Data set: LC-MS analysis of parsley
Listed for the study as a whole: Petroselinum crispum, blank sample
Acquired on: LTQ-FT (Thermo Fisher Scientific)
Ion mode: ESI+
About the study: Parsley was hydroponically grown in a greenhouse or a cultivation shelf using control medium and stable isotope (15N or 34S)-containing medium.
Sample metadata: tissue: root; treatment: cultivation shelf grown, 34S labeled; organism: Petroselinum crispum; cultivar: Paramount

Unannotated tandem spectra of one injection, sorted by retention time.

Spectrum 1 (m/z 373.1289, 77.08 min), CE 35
161.0320:179 165.0819:354 166.0890:194 182.8961:345 187.0732:487 188.0645:364 205.0356:654 206.0590:999 314.2446:148 328.1686:193 341.3015:154 355.2892:355 356.3228:943 357.1880:187

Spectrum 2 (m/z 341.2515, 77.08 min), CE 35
121.0471:37 135.0289:45 146.9939:16 149.0907:34 163.0171:16 173.0739:24 175.0613:18 186.9981:24 217.0774:22 231.0829:20 245.1868:16 247.2708:52 305.3178:23 323.2523:999

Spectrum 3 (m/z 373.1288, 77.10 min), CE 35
133.0017:154 140.9658:63 150.9626:75 161.0055:161 165.0253:434 173.1253:51 183.0193:383 187.0821:654 204.9894:999 233.1102:78 327.2308:57 341.1807:106 355.3423:284 356.3221:148

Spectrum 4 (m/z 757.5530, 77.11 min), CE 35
477.5290:435 479.5444:631 497.4423:999 501.4434:705 502.4337:370 504.8840:253 517.3387:253 519.5930:386 577.3175:241 678.5019:322 698.5024:490 739.3651:426 740.6044:562 741.5802:410

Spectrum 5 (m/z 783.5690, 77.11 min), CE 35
341.2470:207 460.1476:220 501.3035:207 521.3021:522 562.0010:288 565.6252:230 619.5374:243 629.2731:207 654.5303:349 709.5516:381 731.5560:230 735.6331:275 751.2967:414 765.4542:999

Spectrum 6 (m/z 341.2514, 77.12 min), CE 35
109.0191:18 121.0106:31 135.0235:50 146.9775:24 149.0325:14 157.0117:15 161.0750:19 217.1667:23 231.2213:18 245.2978:20 247.2030:58 305.2903:18 323.2738:999 341.2545:17

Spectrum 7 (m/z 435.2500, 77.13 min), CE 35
403.3904:999 417.2929:46

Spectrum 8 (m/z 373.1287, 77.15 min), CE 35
132.9847:117 141.0767:85 151.0106:119 161.0506:156 165.0585:424 183.0382:388 187.0788:670 205.0656:999 233.0709:84 327.0217:231 337.2058:85 341.2488:90 355.3187:457 356.3764:126

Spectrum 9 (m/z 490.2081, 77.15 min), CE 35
304.2085:235 332.2372:549 337.9140:122 361.4453:305 362.1057:113 372.9232:532 391.7448:194 416.3847:552 425.7855:133 442.6878:121 446.5340:110 472.2049:999 475.7709:336 479.3149:144

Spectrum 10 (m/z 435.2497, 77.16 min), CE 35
403.2447:999 417.2634:39

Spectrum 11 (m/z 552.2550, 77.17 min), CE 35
181.0913:20 274.2153:12 279.1968:16 294.3378:10 372.3574:44 405.2712:999 423.1349:115 477.3095:101 533.4083:18 534.3918:42

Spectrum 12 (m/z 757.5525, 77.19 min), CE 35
479.3458:203 497.3180:504 501.2440:999 577.6965:172 656.3362:272 668.8916:192 691.3834:292 693.6119:170 696.3428:164 697.3406:185 700.3588:396 711.1177:534 739.1956:477 740.5049:208

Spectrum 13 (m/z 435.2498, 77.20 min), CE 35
403.2488:999 417.2765:38 418.2134:11

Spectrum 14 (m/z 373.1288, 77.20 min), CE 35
151.0279:175 161.1221:280 165.0764:459 183.0616:210 186.9950:539 205.0774:992 326.2377:204 327.0410:293 337.2159:257 341.3119:308 354.3008:877 355.1998:999 356.3285:438 363.7765:204

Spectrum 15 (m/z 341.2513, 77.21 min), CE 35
205.2154:11 282.3003:39 283.2997:19 307.3473:43 324.3673:106 325.2981:999 326.3055:43

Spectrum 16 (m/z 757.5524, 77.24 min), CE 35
497.5259:547 515.0203:999 530.3128:450 541.4169:599 570.5334:446 573.6010:567 595.3498:730 606.6998:448 668.7069:429 697.9768:441 715.0419:546 739.2752:706 747.8835:509 748.7010:557

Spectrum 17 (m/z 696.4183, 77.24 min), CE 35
355.0623:881 509.5895:198 516.7858:697 533.4411:199 544.2395:328 567.4101:523 570.9872:179 623.1606:373 635.5782:175 658.6631:210 664.6534:243 678.1685:999 679.2258:522 687.1500:360

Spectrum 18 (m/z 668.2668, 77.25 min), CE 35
323.1882:14 351.1303:83 407.8888:17 426.0056:74 565.2742:26 593.1544:999 649.7868:35

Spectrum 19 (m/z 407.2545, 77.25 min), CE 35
264.1580:31 296.1414:37 312.3262:19 324.3526:14 333.2259:20 347.3617:132 362.4148:543 375.4143:56 379.3359:999 389.3075:70 390.3610:156

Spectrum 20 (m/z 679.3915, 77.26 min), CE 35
311.0231:270 321.2588:270 467.0999:255 490.4040:208 503.7329:220 530.8570:168 576.9390:218 578.4471:168 636.9730:181 642.6041:205 645.0241:329 660.4473:319 661.4605:999 663.8829:195

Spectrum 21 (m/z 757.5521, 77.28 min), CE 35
337.2617:587 479.4175:460 482.3373:344 497.5175:723 501.3737:999 515.1195:440 516.7076:255 622.9013:256 635.3071:483 696.3430:256 738.9417:494 739.6248:307 740.5957:417 747.3101:417

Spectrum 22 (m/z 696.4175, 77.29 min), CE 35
355.1624:999 376.2230:169 480.5713:150 517.0173:549 524.5012:188 556.0711:190 571.8026:209 583.8587:233 592.4579:238 611.7853:175 651.4412:190 675.5684:152 678.8686:569 687.4935:266

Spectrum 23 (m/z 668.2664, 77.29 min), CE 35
351.1159:91 390.2054:18 426.1530:83 565.1586:29 593.1069:999 649.4094:28 650.3547:28

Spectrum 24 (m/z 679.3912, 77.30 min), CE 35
271.2406:274 462.3900:197 532.0533:290 543.7027:217 580.3264:197 616.3103:212 617.8987:316 629.6281:196 634.5649:212 660.3443:200 661.4918:999 662.4586:279 670.2659:927 671.4850:228

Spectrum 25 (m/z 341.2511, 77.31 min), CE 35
247.2292:14 260.1927:10 282.3283:27 283.2769:39 284.1504:11 307.1252:23 325.1781:999 326.2845:68

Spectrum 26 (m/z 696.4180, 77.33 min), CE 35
341.3154:262 355.0944:944 516.5292:999 517.3128:358 597.9114:302 636.2441:817 649.5024:262 651.6058:281 664.1572:538 664.7966:354 677.4457:485 678.2795:873 679.2051:558 696.4222:340

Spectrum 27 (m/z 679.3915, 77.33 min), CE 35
271.3264:152 289.3415:150 409.2281:139 429.3087:161 487.7567:150 501.2573:194 560.5715:202 596.7267:284 606.0010:197 650.5529:222 651.5483:327 655.6204:183 660.9802:999 669.5202:273

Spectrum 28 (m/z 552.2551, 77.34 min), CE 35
181.0784:11 274.0316:16 310.0663:27 372.3292:24 405.3278:999 423.2972:85 477.2698:99 533.3174:24 534.4257:59 535.3896:13

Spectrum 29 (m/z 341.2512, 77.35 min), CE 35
260.2032:11 282.2042:50 283.2213:53 284.2914:18 314.3170:15 325.2693:999 326.3634:78

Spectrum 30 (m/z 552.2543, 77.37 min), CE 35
181.0273:12 274.0511:11 310.2367:12 372.3568:24 405.2300:999 423.0779:92 477.1910:94 533.5194:17 534.4593:43

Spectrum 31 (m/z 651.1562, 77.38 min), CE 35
271.0947:999 337.2410:12 403.2227:36 425.5137:13 433.1390:46 464.6866:11 475.1924:38 501.1747:21 519.2321:699 565.2498:77 607.6454:11 619.4603:19 633.3491:23

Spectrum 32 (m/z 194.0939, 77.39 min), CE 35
115.9359:119 130.0815:73 130.9637:81 132.0752:56 132.9510:451 134.0099:178 144.0931:142 146.9014:322 161.0058:262 162.1117:353 163.0082:879 164.9618:668 177.0947:56 178.9972:999

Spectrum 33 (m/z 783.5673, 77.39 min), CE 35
306.2072:203 354.6696:246 446.2340:287 521.6757:182 565.3475:502 609.4641:181 638.2780:292 655.0244:308 676.0011:191 707.5052:182 708.8841:181 721.4211:224 754.9199:273 766.3928:999

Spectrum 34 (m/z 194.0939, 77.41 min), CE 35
116.0634:115 129.9793:73 130.9819:72 132.0972:59 132.9871:462 133.9833:185 144.0783:156 146.9511:338 161.0148:295 162.0045:341 163.0186:995 165.0251:713 177.0395:72 178.9769:999

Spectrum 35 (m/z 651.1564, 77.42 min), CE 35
271.1617:999 403.2209:23 425.3751:12 433.0216:48 475.2433:32 519.1489:660 565.2220:62 619.4587:19 633.2935:14

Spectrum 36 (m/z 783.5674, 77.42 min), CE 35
287.0737:222 457.2337:296 512.2272:201 522.4308:253 552.0312:225 558.5015:222 648.5589:193 652.6850:321 694.0701:537 725.0623:278 752.0307:338 752.7045:253 757.4380:293 766.3647:999

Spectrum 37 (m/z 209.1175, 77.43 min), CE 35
121.0297:14 149.0854:16 167.9550:379 177.0407:77 178.0429:18 181.0519:111 194.0249:999

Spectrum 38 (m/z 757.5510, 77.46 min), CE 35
469.3619:165 479.3663:348 497.4377:828 498.3419:268 501.4057:999 517.3921:169 527.2066:158 611.3023:186 683.4385:265 730.4532:149 739.4699:296 740.4254:536 743.0596:165 749.5756:220

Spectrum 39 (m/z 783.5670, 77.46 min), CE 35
241.1955:204 262.1451:257 416.4914:394 425.3616:243 453.3585:259 578.8783:256 708.3989:333 709.8762:592 716.9769:229 721.3832:427 722.2201:302 739.5283:292 746.6922:245 764.8176:999

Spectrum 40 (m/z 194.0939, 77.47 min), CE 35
115.9698:106 130.0068:71 130.9989:90 132.0412:57 132.9725:451 134.0308:172 143.9739:143 147.0170:342 161.0484:282 162.1015:325 163.0099:917 164.9938:686 177.0874:69 178.9694:999

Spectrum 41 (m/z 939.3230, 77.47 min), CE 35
550.2159:294 560.1224:290 629.3559:318 662.7883:335 734.1817:474 775.3013:381 779.6680:336 800.3566:776 856.4149:386 858.6219:318 879.6074:313 895.4440:358 920.9031:999 921.5487:658

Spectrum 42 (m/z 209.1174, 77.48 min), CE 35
121.0074:10 149.1449:13 168.0590:342 177.0406:76 178.1102:19 179.1308:11 181.0350:112 194.0246:999

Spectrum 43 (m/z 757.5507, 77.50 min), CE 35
260.8853:158 407.8512:147 433.9845:192 479.4218:394 497.3904:737 501.4698:999 519.0778:221 698.5248:265 712.0988:179 714.0009:184 735.4904:169 739.8428:258 740.7214:318 741.7093:220

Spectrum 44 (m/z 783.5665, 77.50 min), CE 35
309.9317:301 429.2356:417 503.5549:689 521.6729:278 601.8514:300 603.5614:303 635.8077:490 663.4804:884 714.8967:536 722.8200:400 737.8663:591 760.8013:437 765.3287:999 774.4258:411

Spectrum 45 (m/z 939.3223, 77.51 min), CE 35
430.1466:371 507.4002:227 564.7652:232 578.5076:537 607.3845:191 696.4111:263 774.0771:329 776.2986:999 831.8699:227 879.4028:193 892.3918:281 895.5737:317 920.4531:245 921.4830:227

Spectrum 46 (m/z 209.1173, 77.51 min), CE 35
120.9981:11 149.1174:14 167.9900:390 177.0466:86 178.0701:17 181.0001:116 194.0071:999

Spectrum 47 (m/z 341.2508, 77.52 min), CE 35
108.9279:15 121.0163:25 135.0515:32 147.0660:16 149.0240:27 161.0686:17 169.0031:13 217.1467:20 231.1250:18 245.1718:22 247.2773:46 299.2899:13 305.3018:23 323.2721:999

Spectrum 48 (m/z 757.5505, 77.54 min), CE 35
479.4609:174 497.5491:346 501.4226:999 519.2725:168 590.8900:175 604.6102:251 610.2831:227 653.6551:151 714.4772:216 723.6279:264 726.7253:184 729.0401:158 739.4420:236 741.4451:182

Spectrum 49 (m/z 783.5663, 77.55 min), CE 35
373.2229:307 425.4901:359 523.3130:302 551.4604:440 556.3948:243 575.2582:252 707.0555:500 721.2037:558 734.8592:331 740.4282:600 760.1915:250 761.2239:262 764.7460:999 765.4603:247

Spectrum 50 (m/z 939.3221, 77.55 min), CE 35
287.3450:237 455.7845:188 483.3516:172 526.3574:286 565.7250:155 593.5490:187 740.1011:470 809.6052:301 837.5796:375 893.0045:188 906.5092:194 910.5886:209 920.7360:999 921.5802:393

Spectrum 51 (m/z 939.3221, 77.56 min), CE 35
479.3671:432 662.6820:245 744.7519:285 810.7025:632 848.3862:999 864.6161:581 890.3656:394 921.4616:579

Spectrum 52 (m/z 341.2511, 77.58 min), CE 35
107.0407:16 109.0461:16 120.9523:27 135.0387:29 149.0918:17 160.9733:13 175.1332:13 203.0177:18 217.1497:18 231.1589:13 245.2071:22 247.2677:58 305.1861:25 323.2926:999

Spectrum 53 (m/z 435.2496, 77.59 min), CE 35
239.0126:14 399.3472:14 403.2754:999 417.3320:78

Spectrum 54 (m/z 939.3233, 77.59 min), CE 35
518.5914:343 631.2175:664 658.5780:655 698.0715:497 748.4474:455 798.1475:377 800.9313:414 818.1475:449 819.0207:645 847.4351:341 874.7067:377 890.3672:671 921.5630:999 922.5326:777

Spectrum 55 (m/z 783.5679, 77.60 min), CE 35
263.2004:465 522.3497:458 542.0819:365 559.0613:849 604.5851:390 654.7668:452 655.5361:700 684.4422:999 706.9115:392 709.5673:881 724.5952:473 746.8476:800 752.1920:540 774.6028:415

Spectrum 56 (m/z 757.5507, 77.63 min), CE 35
446.4318:280 479.4564:204 497.5786:969 501.5420:368 601.2329:224 660.4017:196 662.1570:253 713.3495:251 719.6509:390 720.4033:243 725.4078:417 738.3470:705 739.3708:999 740.7740:206

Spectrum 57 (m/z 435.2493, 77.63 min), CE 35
389.1547:12 399.2987:14 403.2868:999 416.4019:15 417.2857:75 418.1512:10

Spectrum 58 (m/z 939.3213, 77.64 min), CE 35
339.0528:286 546.9935:446 604.6071:552 616.6710:446 681.8085:982 711.1564:619 715.4448:876 716.5040:999 760.3503:763 921.4964:658 922.7301:763

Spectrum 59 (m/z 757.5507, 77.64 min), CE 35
477.2089:467 498.5673:567 502.4280:735 503.4664:492 517.3217:661 519.2628:632 611.1771:533 639.0959:666 691.7697:500 695.0739:386 705.3863:420 715.4939:500 723.5048:443 741.6382:999

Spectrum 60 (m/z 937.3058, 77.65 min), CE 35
357.3842:315 482.4510:269 549.2924:312 568.2740:579 678.0956:270 710.6237:380 767.2830:403 798.3986:573 807.1801:291 839.0557:334 881.0310:334 882.6965:489 902.4880:443 919.0748:999

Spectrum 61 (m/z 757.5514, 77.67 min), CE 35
314.8839:121 479.4418:598 497.4958:434 501.3413:904 573.6873:185 601.2432:223 605.2415:190 643.0136:229 654.2481:200 688.0642:307 688.9496:290 725.3965:173 738.7187:999 739.5837:321

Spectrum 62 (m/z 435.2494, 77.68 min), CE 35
400.1916:17 403.2830:999 416.3732:11 417.1951:94 418.3315:24

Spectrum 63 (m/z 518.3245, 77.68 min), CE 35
184.0835:329 295.1658:13 310.0961:107 388.3584:16 389.4171:11 466.1458:14 481.1633:16 500.4041:999 501.3268:17

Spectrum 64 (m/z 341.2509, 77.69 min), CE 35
247.2908:20 260.2342:14 282.3421:10 284.2931:26 307.2889:44 325.2524:999 326.2967:141

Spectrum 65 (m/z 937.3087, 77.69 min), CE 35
561.4687:658 568.7690:648 583.5947:976 651.6762:349 696.5261:380 765.4917:318 790.3954:428 799.5648:383 807.4444:999 865.3456:501 886.3156:563 900.2977:470 904.4584:470 919.5862:349

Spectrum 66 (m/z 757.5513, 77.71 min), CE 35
335.3411:174 445.4351:225 497.5177:416 501.3798:999 595.2975:195 628.5873:182 659.6826:192 690.9300:161 711.1016:269 721.2479:504 729.1957:194 738.0878:225 739.2951:790 740.2466:256

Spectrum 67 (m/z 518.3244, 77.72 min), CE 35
184.0632:280 271.0461:11 310.0435:75 338.3394:12 500.4090:999 501.3139:15

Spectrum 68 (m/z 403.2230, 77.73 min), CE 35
188.0816:36 251.1494:165 257.2161:99 274.2798:141 292.0056:34 316.2448:39 333.3169:50 340.3840:65 357.2517:85 358.2918:91 368.1765:67 375.3212:816 385.2794:841 386.2499:999

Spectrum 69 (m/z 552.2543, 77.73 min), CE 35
180.9263:13 274.0774:17 372.3215:41 404.2446:39 405.2715:999 423.3005:88 477.3799:79 533.3121:13 534.3394:72 542.2471:20

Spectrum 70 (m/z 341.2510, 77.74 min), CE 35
205.0633:11 247.1384:12 260.3119:28 284.3293:31 298.3092:12 307.1947:42 325.2806:999 326.3000:162

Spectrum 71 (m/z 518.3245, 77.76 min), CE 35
184.0323:358 309.9274:51 388.4432:12 389.4041:11 443.5106:12 458.2523:12 500.3932:999 501.1008:13

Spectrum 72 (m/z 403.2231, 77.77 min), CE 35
251.1688:179 257.1324:60 274.2653:142 283.2615:40 290.3137:36 316.1845:33 340.2914:70 347.3362:36 357.3064:114 358.3090:125 368.4053:86 375.2729:886 385.2569:850 386.2425:999

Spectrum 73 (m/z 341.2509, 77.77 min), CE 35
247.2971:15 260.1874:20 284.1438:27 307.3531:26 325.2094:999 326.3223:152

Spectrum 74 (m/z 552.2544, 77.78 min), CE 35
181.0832:12 310.3015:16 372.3681:33 405.2360:999 422.7527:32 423.3544:82 477.3278:88 487.0601:10 533.3804:31 534.3131:35 535.4003:11 543.4155:15

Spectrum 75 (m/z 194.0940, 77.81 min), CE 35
116.0340:103 130.0123:69 131.0114:74 132.0691:52 132.9781:455 134.0799:183 144.0462:150 147.0603:334 161.0478:283 162.0860:331 163.0326:967 164.9494:711 177.1347:72 178.9947:999

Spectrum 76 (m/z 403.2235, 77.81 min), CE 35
251.1093:146 257.2582:58 274.2635:155 292.2723:32 333.3193:36 340.3991:57 347.3515:55 357.3416:92 358.3774:97 368.2651:110 375.2280:813 385.2267:838 386.3060:999 394.1075:46

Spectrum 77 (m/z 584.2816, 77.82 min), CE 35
217.1102:69 259.0097:288 261.2992:175 334.2932:438 404.3113:127 423.3105:50 441.4437:58 470.3570:47 508.7205:96 509.4218:498 514.2959:999 565.6186:139 566.5148:273 568.4063:72

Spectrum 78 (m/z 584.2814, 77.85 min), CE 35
217.0714:113 259.0379:303 261.2900:180 308.2729:50 334.3287:460 404.4194:135 423.3431:46 441.3881:91 470.3383:56 481.3154:65 509.2866:599 514.2822:999 565.5421:129 566.3784:290

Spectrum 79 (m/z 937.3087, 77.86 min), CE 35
497.9959:403 564.0842:252 584.2478:279 627.8978:313 633.0122:383 643.5449:271 789.5549:999 807.3608:828 817.1807:429 831.2669:248 861.5826:916 901.2618:248 905.5161:273 918.6850:518

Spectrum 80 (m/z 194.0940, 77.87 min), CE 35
116.0332:111 129.8938:75 130.9652:87 132.0662:57 132.9665:416 134.0578:175 143.9566:148 146.9249:322 161.0153:263 161.9958:301 162.9934:999 164.9583:667 177.0358:69 178.9986:994

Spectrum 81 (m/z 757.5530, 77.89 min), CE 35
497.4898:423 501.3333:999 503.1184:139 527.5472:140 564.2654:153 570.5510:138 573.5046:289 643.0434:120 652.1369:119 653.6329:271 668.7446:111 710.7859:264 739.4947:372 740.3368:458

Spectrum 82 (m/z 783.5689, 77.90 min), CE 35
295.1823:327 457.0703:327 503.3272:444 521.3333:999 541.9465:329 589.3936:333 611.7464:270 628.3593:291 639.6656:289 662.3608:272 678.5427:518 679.8514:384 689.1976:291 765.0021:835

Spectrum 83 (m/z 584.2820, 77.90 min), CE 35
217.1161:86 259.1145:339 261.2887:176 308.3094:57 334.3257:478 403.8120:151 404.4774:119 441.2694:116 470.3576:115 509.2457:750 513.7688:74 514.4152:999 565.3741:95 566.4324:396

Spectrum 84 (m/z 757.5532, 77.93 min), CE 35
264.7687:173 479.2500:999 480.7003:206 497.3116:250 501.4731:625 502.2219:165 503.4651:223 651.0194:147 683.2250:328 713.1114:139 740.0476:799 740.8737:180 741.5106:480 742.2599:148

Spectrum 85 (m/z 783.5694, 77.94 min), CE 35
247.0586:370 510.2859:999 528.1837:350 554.5298:415 637.2272:324 646.3738:371 654.4478:512 683.7200:713 690.3619:350 708.2950:459 721.3526:670 759.6175:530 764.8259:488 765.6430:301

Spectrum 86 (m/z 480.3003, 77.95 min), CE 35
337.3046:260 338.3034:999 339.3114:569 406.0081:23 414.7311:12 461.2822:48 462.2603:40 470.4960:10

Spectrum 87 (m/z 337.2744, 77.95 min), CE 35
107.0144:472 108.9090:651 121.0355:770 122.9982:571 133.0353:638 135.0657:537 147.0535:516 149.1111:555 161.1058:759 163.0957:532 175.1237:886 245.3108:684 263.2243:999 319.2695:649

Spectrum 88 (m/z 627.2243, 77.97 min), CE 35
299.0788:60 351.1756:999 365.2335:57 471.3507:36 479.1990:42 485.2059:31 488.2843:51 489.0637:375 497.2530:26 507.0876:29 551.1682:75 591.2955:33 608.2484:39 609.1779:104

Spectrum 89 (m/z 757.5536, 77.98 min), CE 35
385.4005:553 417.3954:376 429.2332:776 439.2498:376 497.5848:977 501.4187:974 519.3741:449 600.0331:525 658.8300:481 683.1526:430 686.6146:378 715.6645:477 740.3830:999 741.2477:652

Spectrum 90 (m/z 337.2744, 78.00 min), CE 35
108.9766:517 119.0389:367 121.0542:539 123.0862:418 133.0699:497 135.0902:369 147.0829:485 149.0768:500 161.1531:710 163.1506:579 175.1576:598 245.2327:571 263.2587:999 319.1719:348

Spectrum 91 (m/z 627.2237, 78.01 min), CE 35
299.1931:44 351.1918:999 365.2101:76 417.3323:20 471.2846:54 485.2776:26 488.5827:108 489.2316:282 503.1888:18 507.2086:20 551.1981:27 591.2582:38 608.3269:20 609.1767:100
